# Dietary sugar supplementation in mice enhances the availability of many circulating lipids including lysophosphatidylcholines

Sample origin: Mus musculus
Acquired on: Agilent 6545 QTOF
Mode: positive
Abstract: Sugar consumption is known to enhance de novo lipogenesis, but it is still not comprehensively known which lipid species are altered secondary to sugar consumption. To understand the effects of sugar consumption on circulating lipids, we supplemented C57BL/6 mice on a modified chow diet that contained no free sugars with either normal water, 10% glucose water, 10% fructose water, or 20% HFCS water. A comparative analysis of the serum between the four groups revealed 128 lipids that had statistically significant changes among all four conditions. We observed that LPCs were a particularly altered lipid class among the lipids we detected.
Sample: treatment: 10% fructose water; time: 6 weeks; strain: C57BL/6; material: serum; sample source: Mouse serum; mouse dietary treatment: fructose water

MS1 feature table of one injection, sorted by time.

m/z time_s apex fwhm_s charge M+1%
711.5 899 4.2e2 4 - -
691.4 899 4.1e2 7 - -
803.5 899 3.7e2 6 - -
440.4 901 3.6e2 10 - -
304.3 902 1.5e3 6 - -
286.9 903 3.9e2 8 - -
305.3 904 4.6e2 5 - -
449.4 904 3.6e2 11 - -
716.4 905 3.9e2 22 - -
794.6 906 4.2e2 5 - -
445.4 906 3.7e2 8 - -
660.5 907 3.9e2 16 - -
792.6 908 7.7e2 10 1 49
601.5 908 4.6e2 5 - -
883.5 908 3.9e2 5 - -
733.9 909 7.7e2 5 - -
388.4 909 3.7e2 4 - -
1422.8 911 1.3e3 7 1 77
1400.8 911 1.1e3 6 1 83
734.4 911 4.7e2 6 - -
572.4 914 3.6e2 16 - -
954.5 914 3.5e2 9 - -
724.5 914 3.4e2 2 - -
760.5 914 4.7e2 45 - -
778.5 915 1.6e3 12 1 58
887.5 915 4.4e2 8 - -
818.5 915 4.4e2 5 - -
528.4 915 4.3e2 99 - -
978.5 916 5.6e2 7 - -
1000.5 916 4.1e2 5 - -
828.6 916 1.9e3 7 - -
902.6 916 5.7e2 7 1 60
625.5 916 5.6e2 7 - -
553.4 916 5.6e2 5 - -
870.5 916 4.9e2 7 1 63
618.5 917 7.5e2 5 1 40
907.5 917 5.8e2 7 - -
892.5 917 3.4e2 11 - -
531.4 917 5.5e2 4 - -
846.5 917 4.0e2 9 - -
829.6 918 9.2e2 7 - -
883.5 918 4.6e2 3 - -
908.5 918 3.9e2 13 - -
734.6 919 7.9e2 6 1 52
736.6 919 4.7e2 18 - -
601.5 919 4.3e2 5 - -
818.6 919 4.0e2 4 - -
803.6 919 3.9e2 6 - -
878.6 919 3.9e2 5 - -
396.9 920 4.3e2 22 - -
569.4 920 8.5e2 5 - -
332.3 921 1.3e3 7 1 30
564.4 922 4.1e2 5 - -
634.5 922 3.6e2 3 - -
318.3 923 2.3e3 5 1 27
447.3 924 3.6e2 10 - -
834.6 924 4.1e2 6 - -
422.4 927 5.4e2 8 - -
283.3 927 8.3e2 21 - -
805.6 928 4.9e2 3 - -
769.6 929 3.9e2 4 - -
804.6 931 1.4e3 9 1 48
552.5 931 4.4e2 4 - -
607.5 931 7.1e2 6 1 46
768.6 931 6.8e2 9 - -
224.9 931 4.2e2 5 - -
447.3 932 3.9e2 10 - -
551.5 932 9.6e2 5 - -
464.4 932 7.0e2 6 - -
462.8 932 4.8e2 25 - -
572.4 932 4.1e2 26 - -
565.5 932 3.8e2 2 - -
716.4 932 3.4e2 15 - -
486.4 933 8.1e2 5 - -
484.4 933 3.7e2 18 - -
286.9 933 4.6e2 13 - -
835.6 937 4.1e2 8 - -
704.5 937 3.7e2 15 - -
744.5 939 7.7e2 3 - -
832.6 939 9.0e2 7 - -
708.5 939 5.9e2 5 - -
283.3 940 7.7e2 9 - -
445.4 940 8.4e2 12 - -
740.6 940 5.5e2 8 - -
660.5 941 3.4e2 16 - -
547.4 941 3.5e2 3 - -
744.6 942 1.1e3 3 1 56
429.4 942 1.0e3 12 1 32
923.5 942 3.5e2 4 - -
766.5 943 5.7e2 10 - -
901.5 943 5.6e2 4 - -
637.5 943 3.7e2 7 - -
810.5 943 3.7e2 2 - -
778.5 943 1.5e3 7 1 46
864.5 943 3.6e2 7 - -
793.5 944 7.1e2 4 - -
887.5 944 6.8e2 5 - -
741.5 944 5.9e2 5 - -
1049.5 944 3.8e2 2 - -
777.6 945 8.0e2 7 - -
